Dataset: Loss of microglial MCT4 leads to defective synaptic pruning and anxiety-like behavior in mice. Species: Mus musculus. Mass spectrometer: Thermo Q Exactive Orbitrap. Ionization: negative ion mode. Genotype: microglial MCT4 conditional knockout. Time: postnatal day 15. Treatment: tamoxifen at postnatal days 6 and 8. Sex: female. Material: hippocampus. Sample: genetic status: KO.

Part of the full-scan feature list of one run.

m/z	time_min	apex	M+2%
278.908	0.23	3.4e3	-
194.981	0.23	3.4e3	-
183.102	0.23	3.3e3	-
285.083	0.23	2.6e3	-
191.056	0.23	2.4e3	-
238.912	0.24	3.0e3	-
186.876	0.24	2.9e3	-
293.891	0.24	2.9e3	-
142.974	0.24	4.4e3	-
274.878	0.24	4.1e3	-
136.961	0.24	2.9e3	-
76.011	0.25	2.9e3	-
153.021	0.26	3.2e3	-
177.982	0.26	3.2e3	-
123.030	0.26	2.9e3	-
172.141	0.27	3.2e3	-
273.883	0.27	3.1e3	-
325.912	0.27	2.9e3	-
157.068	0.27	2.8e3	-
200.892	0.28	4.8e3	-
213.934	0.28	3.7e3	-
186.899	0.28	3.3e3	-
171.923	0.28	2.9e3	-
145.061	0.28	2.8e3	-
92.024	0.29	7.5e4	-
99.005	0.29	6.9e4	-
173.081	0.29	3.7e3	-
303.961	0.29	3.4e3	-
159.101	0.29	3.4e3	-
244.907	0.29	3.3e3	-
222.961	0.29	3.3e3	-
235.100	0.29	3.2e3	-
204.903	0.29	2.7e3	-
95.979	0.30	6.8e4	-
80.024	0.30	4.8e3	-
182.056	0.30	3.9e3	-
144.029	0.30	2.5e3	-
142.982	0.30	4.1e3	-
139.014	0.30	4.1e3	-
134.895	0.30	4.0e3	-
115.002	0.30	3.7e3	-
159.040	0.30	3.6e3	-
208.903	0.30	3.6e3	-
125.071	0.30	3.2e3	-
241.217	0.30	3.0e3	-
76.968	0.31	6.6e4	-
77.968	0.32	4.7e3	-
156.040	0.33	3.8e3	-
76.010	0.33	3.3e3	-
341.108	0.33	2.8e3	-
83.049	0.33	2.8e3	-
240.968	0.33	2.5e3	-
121.940	0.34	4.9e3	-
299.098	0.34	4.4e3	-
307.907	0.34	3.8e3	-
75.026	0.34	3.4e3	-
153.066	0.34	3.1e3	-
232.965	0.34	2.7e3	-
167.019	0.35	3.8e3	-
144.040	0.35	3.3e3	-
118.031	0.35	2.8e3	-
140.977	0.36	2.9e3	-
191.983	0.36	2.8e3	-
130.013	0.36	2.6e3	-
115.002	0.37	4.8e3	-
178.965	0.37	3.1e3	-
142.974	0.37	3.5e3	-
173.056	0.37	3.0e3	-
137.023	0.38	2.9e3	-
108.027	0.38	2.5e3	-
93.945	0.39	4.2e3	-
165.931	0.39	4.0e3	-
168.040	0.39	3.8e3	-
75.018	0.39	3.7e3	-
125.071	0.39	2.9e3	-
100.932	0.39	2.8e3	-
159.040	0.39	2.7e3	-
177.982	0.39	2.5e3	-
106.917	0.40	4.3e3	-
114.037	0.40	3.3e3	-
120.922	0.40	3.1e3	-
151.039	0.40	3.0e3	-
137.054	0.40	2.6e3	-
144.073	0.40	2.4e3	-
184.076	0.40	2.3e3	-
232.869	0.41	4.2e3	-
278.908	0.41	4.0e3	-
162.954	0.41	3.9e3	-
154.050	0.41	3.5e3	-
241.217	0.41	3.2e3	-
190.929	0.41	3.0e3	-
136.039	0.41	2.9e3	-
235.100	0.42	3.2e3	-
150.953	0.42	3.0e3	-
238.912	0.42	2.8e3	-
90.922	0.43	3.4e3	-
84.989	0.43	7.9e4	-
100.998	0.43	4.8e4	-
146.922	0.43	4.0e3	-
200.968	0.43	3.3e3	-
102.955	0.43	3.3e3	-
184.937	0.43	3.2e3	-
224.952	0.43	3.1e3	-
104.017	0.43	3.1e3	-
288.947	0.43	3.0e3	-
147.030	0.43	2.6e3	-
212.937	0.44	3.5e3	-
172.141	0.44	3.4e3	-
171.066	0.44	2.9e3	-
256.995	0.44	2.9e3	-
137.023	0.44	2.8e3	-
192.928	0.45	4.3e3	-
173.081	0.45	3.2e3	-
289.945	0.45	2.8e3	-
227.040	0.45	2.7e3	-
159.014	0.46	8.6e3	-
203.022	0.46	5.4e3	-
222.976	0.47	8.6e3	-
208.960	0.47	5.2e3	-
102.932	0.47	3.5e3	-
190.929	0.47	3.2e3	-
114.935	0.47	2.8e3	-
168.947	0.48	3.2e4	-
238.954	0.48	2.1e4	-
150.937	0.48	1.5e4	-
172.885	0.48	7.7e3	-
270.975	0.48	5.5e3	-
152.970	0.48	5.2e3	-
199.918	0.48	5.0e3	-
176.933	0.48	4.0e3	-
186.953	0.48	3.6e3	-
208.949	0.48	3.1e3	-
164.938	0.48	3.0e3	-
256.910	0.48	2.9e3	-
201.025	0.49	2.7e4	-
196.943	0.49	2.3e4	-
187.009	0.49	2.1e4	-
172.993	0.49	1.4e4	-
242.979	0.49	6.5e3	-
206.979	0.49	5.6e3	-
134.938	0.49	4.5e3	-
189.979	0.49	4.2e3	-
146.960	0.49	8.1e4	-
92.024	0.49	6.6e4	-
90.970	0.49	5.4e4	-
118.965	0.49	5.1e4	-
224.938	0.49	1.6e4	-
252.969	0.49	1.2e4	-
144.998	0.49	7.5e3	-
228.964	0.49	7.0e3	-
256.959	0.49	5.5e3	-
158.977	0.49	4.3e3	-
161.912	0.49	4.0e3	-
222.961	0.49	3.5e3	-
342.044	0.50	6.7e4	-
130.982	0.50	3.8e3	-
216.051	0.51	7.6e4	-
607.173	0.51	4.3e4	-
370.056	0.51	3.9e4	-
289.067	0.51	3.8e4	-
240.051	0.51	2.5e4	-
128.526	0.51	2.4e4	-
172.060	0.51	2.4e4	-
130.533	0.51	1.5e4	-
629.156	0.51	1.5e4	-
200.055	0.52	7.2e4	-
500.113	0.52	6.6e4	-
462.066	0.52	4.9e4	-
229.998	0.52	4.5e4	-
201.561	0.52	3.8e4	-
276.963	0.52	3.7e4	-
121.518	0.52	3.1e4	-
244.046	0.52	3.0e4	-
353.004	0.52	1.9e4	-
175.997	0.52	1.7e4	-
271.057	0.52	1.5e4	-
320.978	0.52	1.2e4	-
75.771	0.52	1.0e4	-
144.029	0.52	8.6e3	-
478.131	0.52	9.5e4	-
479.108	0.52	8.8e4	-
387.035	0.52	8.0e4	-
401.050	0.52	5.6e4	-
289.981	0.52	5.4e4	-
290.979	0.52	4.6e4	-
406.006	0.52	4.5e4	-
302.099	0.52	4.3e4	-
271.971	0.52	3.8e4	-
275.964	0.52	3.6e4	-
376.043	0.52	2.6e4	-
628.055	0.52	2.6e4	-
205.035	0.52	2.3e4	-
291.977	0.52	2.2e4	-
360.048	0.52	1.8e4	-
152.985	0.52	1.4e4	-
112.039	0.53	8.2e4	-
274.966	0.53	7.9e4	-
330.044	0.53	7.6e4	-
247.057	0.53	7.0e4	-
281.045	0.53	6.9e4	-
